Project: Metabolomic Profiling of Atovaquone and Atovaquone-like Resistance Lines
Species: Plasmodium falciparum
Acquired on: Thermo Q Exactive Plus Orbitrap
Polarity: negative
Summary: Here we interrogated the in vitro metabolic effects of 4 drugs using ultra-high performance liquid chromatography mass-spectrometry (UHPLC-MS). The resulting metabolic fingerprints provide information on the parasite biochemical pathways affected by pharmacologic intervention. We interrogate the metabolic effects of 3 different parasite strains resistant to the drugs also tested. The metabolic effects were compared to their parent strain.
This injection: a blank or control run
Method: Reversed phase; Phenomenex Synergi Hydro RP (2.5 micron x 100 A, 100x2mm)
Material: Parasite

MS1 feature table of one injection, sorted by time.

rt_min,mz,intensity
10.27,187.061,5.0e4
10.29,230.869,1.5e5
10.29,200.859,8.9e4
10.33,289.213,2.1e5
10.33,265.169,7.4e4
10.33,147.066,5.8e4
10.34,357.240,7.0e4
10.34,290.198,7.0e4
10.35,145.051,3.7e5
10.35,199.059,2.5e5
10.35,136.077,1.8e5
10.35,285.255,1.7e5
10.35,341.318,1.0e5
10.35,344.244,9.1e4
10.35,342.229,8.7e4
10.35,209.043,8.6e4
10.35,294.255,8.1e4
10.35,382.154,7.8e4
10.35,196.134,7.6e4
10.35,343.260,7.3e4
10.35,330.229,6.3e4
10.35,157.051,5.9e4
10.35,335.247,5.0e4
10.36,116.921,2.6e5
10.36,328.122,2.4e5
10.36,330.102,1.5e5
10.36,359.292,9.8e4
10.37,366.994,1.7e5
10.37,206.119,1.6e5
10.37,275.045,1.5e5
10.37,327.038,1.5e5
10.37,231.019,1.2e5
10.37,463.013,9.2e4
10.37,400.978,6.8e4
10.37,300.127,5.6e4
10.37,202.027,5.5e4
10.38,189.980,1.0e5
10.38,538.999,6.7e4
10.38,313.022,5.2e4
10.38,187.010,5.0e4
